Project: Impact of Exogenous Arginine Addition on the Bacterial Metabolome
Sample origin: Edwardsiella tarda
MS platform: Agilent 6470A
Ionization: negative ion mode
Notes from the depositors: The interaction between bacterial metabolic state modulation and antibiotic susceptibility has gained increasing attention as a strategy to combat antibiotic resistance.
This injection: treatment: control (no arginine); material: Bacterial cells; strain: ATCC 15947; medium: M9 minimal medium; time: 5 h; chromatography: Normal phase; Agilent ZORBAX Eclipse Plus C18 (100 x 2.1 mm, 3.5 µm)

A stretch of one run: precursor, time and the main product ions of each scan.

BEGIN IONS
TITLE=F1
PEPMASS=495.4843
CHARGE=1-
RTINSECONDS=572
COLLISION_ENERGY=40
78.9578 6
152.9947 14
227.0321 3
267.2330 100
268.2358 4
END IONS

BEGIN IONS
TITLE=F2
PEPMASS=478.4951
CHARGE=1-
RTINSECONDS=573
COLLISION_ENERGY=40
78.9578 13
140.0107 5
196.0374 9
214.0478 2
281.2487 100
282.2516 6
END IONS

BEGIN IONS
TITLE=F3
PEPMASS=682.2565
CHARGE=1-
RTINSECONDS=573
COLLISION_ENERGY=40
78.9575 18
112.9845 16
140.0108 6
152.9947 4
196.0372 15
218.1447 20
218.1719 16
281.2485 100
478.2935 64
485.9908 3
546.2787 20
602.6048 4
END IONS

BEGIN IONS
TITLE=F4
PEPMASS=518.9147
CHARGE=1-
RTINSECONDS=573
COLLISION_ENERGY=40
78.9577 70
134.0464 26
150.8155 18
152.9946 58
218.1263 57
218.1671 73
218.2034 23
253.2179 100
254.2204 35
267.2330 76
450.2625 29
END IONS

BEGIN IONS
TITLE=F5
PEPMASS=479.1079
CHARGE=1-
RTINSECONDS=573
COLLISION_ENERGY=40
78.9578 25
140.0107 7
152.9951 2
196.0372 13
214.0479 3
281.2485 100
282.2518 80
END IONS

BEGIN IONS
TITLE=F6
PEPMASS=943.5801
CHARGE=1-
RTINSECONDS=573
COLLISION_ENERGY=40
78.9577 29
140.0107 13
152.9955 6
176.8841 5
196.0373 16
218.7523 40
267.2331 100
281.2487 97
464.2779 80
478.2937 88
509.1345 5
634.9190 5
719.9477 5
808.7200 5
END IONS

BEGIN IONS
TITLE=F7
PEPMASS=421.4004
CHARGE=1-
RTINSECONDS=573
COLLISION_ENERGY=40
78.9579 21
110.9841 7
152.9949 31
167.0105 8
185.0214 3
217.9872 3
253.2174 100
254.2205 6
END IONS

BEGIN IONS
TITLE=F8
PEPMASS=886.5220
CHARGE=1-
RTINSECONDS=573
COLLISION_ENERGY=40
78.9580 61
112.9844 24
152.9948 100
196.0384 9
253.2171 32
267.2335 100
281.2490 30
339.9512 9
421.2370 68
464.2789 71
478.2978 9
513.3022 10
546.2812 13
668.2944 10
END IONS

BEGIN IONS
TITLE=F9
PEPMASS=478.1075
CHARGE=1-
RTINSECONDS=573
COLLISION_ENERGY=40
78.9579 24
140.0106 7
152.9950 2
196.0374 13
197.0413 2
214.0485 3
281.2487 100
282.2520 68
END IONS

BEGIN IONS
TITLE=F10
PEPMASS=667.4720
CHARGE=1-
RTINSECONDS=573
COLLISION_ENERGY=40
78.9578 11
87.9910 8
100.9324 24
115.9196 100
130.9430 36
267.2331 30
274.0774 9
406.1905 9
406.2517 8
464.2745 13
532.2633 9
544.2347 10
END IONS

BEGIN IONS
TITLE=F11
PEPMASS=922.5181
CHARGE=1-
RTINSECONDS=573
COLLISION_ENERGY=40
78.9578 44
152.9950 25
196.0389 10
224.8537 8
253.2170 45
267.2336 18
281.2483 100
281.2798 9
421.2342 32
478.2935 66
665.9990 6
794.9525 7
873.5922 7
922.5253 17
END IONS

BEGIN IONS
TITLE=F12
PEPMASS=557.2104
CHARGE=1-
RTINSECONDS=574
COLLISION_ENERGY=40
78.9578 35
110.9843 7
112.9840 6
148.9566 5
152.9950 39
167.0107 13
232.7621 5
253.2170 100
267.2321 7
421.2352 59
489.2215 30
503.4832 4
END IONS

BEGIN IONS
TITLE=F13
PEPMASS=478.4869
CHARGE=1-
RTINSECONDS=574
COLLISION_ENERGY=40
78.9578 15
140.0107 4
196.0374 9
214.0485 2
281.2487 100
282.2518 5
END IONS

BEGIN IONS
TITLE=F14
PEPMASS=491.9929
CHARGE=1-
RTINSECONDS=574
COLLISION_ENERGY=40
78.9578 9
152.9948 12
224.0328 3
227.2016 3
267.2330 100
281.2486 5
END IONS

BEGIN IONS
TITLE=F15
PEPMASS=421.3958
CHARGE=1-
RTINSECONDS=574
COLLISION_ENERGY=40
78.9578 22
110.9840 6
152.9949 29
167.0106 8
185.0214 2
253.2174 100
254.2207 4
END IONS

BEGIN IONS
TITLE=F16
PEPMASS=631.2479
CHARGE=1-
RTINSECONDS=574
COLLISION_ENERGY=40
78.9579 15
152.9952 27
227.0323 5
267.2329 100
268.2365 6
269.8568 3
324.2573 3
336.2062 3
495.2720 62
495.3447 5
496.2762 4
563.2572 4
END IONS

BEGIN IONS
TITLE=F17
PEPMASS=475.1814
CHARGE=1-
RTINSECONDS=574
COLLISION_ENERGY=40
78.9577 35
109.1210 21
152.9945 46
267.2335 100
453.5497 23
465.3479 27
END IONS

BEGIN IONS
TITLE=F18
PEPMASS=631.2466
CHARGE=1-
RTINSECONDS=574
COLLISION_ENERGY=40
55.0299 3
78.9577 23
112.9844 5
152.9951 28
189.1017 3
227.0325 5
265.1204 3
267.2328 100
268.2370 6
290.9464 4
314.3449 3
495.2729 72
563.2478 4
606.5217 4
END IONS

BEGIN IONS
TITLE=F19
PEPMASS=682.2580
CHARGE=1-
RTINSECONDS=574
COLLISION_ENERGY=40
69.0131 6
78.9580 19
112.9846 16
134.0774 6
140.0105 6
184.9747 6
196.0377 10
281.2486 100
478.2932 55
512.5306 7
546.2829 19
END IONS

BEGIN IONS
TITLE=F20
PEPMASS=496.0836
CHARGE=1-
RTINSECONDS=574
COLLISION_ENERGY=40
55.0299 4
78.9578 21
152.9947 34
153.9979 3
227.0322 6
267.2329 100
268.2363 67
END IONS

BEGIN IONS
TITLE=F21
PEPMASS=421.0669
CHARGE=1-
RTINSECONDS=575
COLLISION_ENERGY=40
78.9578 20
110.9840 6
152.9948 29
167.0105 7
185.0212 3
253.2173 100
254.2208 2
END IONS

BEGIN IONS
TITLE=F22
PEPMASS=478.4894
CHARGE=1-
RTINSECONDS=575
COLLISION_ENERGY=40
78.9578 14
140.0106 5
196.0373 9
281.2486 100
282.2517 8
END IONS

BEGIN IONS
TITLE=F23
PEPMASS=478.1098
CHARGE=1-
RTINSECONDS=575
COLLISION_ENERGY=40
78.9578 13
140.0107 5
196.0372 8
214.0477 2
219.1704 3
281.2485 100
END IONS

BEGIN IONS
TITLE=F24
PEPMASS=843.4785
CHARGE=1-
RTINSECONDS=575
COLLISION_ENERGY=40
78.9579 61
112.9845 25
114.1046 7
152.9949 100
235.7901 7
253.2171 50
256.7987 8
267.2324 39
407.2232 10
421.2366 88
503.2423 9
675.8701 9
END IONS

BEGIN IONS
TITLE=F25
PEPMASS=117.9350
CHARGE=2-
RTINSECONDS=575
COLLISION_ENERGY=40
99.9245 78
100.9246 100
101.9226 44
101.9291 9
218.3529 6
218.3730 18
218.3952 13
218.4222 5
END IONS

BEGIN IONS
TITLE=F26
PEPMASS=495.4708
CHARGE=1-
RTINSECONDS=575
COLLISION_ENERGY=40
55.0301 2
78.9578 14
152.9948 26
217.9103 2
227.0322 3
267.2330 100
268.2359 4
END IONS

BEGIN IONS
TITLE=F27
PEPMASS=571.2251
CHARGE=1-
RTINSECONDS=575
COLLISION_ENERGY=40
78.9577 8
110.9840 4
112.9842 3
152.9949 5
167.0106 4
185.0205 3
219.7813 4
255.2314 4
267.2328 100
268.2361 4
435.2511 41
503.2377 22
END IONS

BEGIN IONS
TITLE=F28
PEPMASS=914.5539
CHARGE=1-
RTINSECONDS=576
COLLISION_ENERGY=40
78.9578 20
140.0107 4
152.9949 3
196.0369 8
214.0489 2
217.9745 7
218.0014 12
267.2329 63
268.2365 4
281.2484 100
282.2516 4
435.2521 28
478.2935 94
479.2984 6
END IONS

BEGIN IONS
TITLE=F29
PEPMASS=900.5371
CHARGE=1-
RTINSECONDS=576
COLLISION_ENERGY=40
78.9578 13
140.0110 3
152.9946 8
196.0375 5
220.9289 3
220.9510 2
267.2328 100
268.2366 4
281.2494 7
421.2378 6
435.2514 18
464.2780 49
465.2818 3
478.2939 7
END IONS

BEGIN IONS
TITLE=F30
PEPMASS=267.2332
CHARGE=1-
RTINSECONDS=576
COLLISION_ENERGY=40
218.2482 1
267.2333 100
END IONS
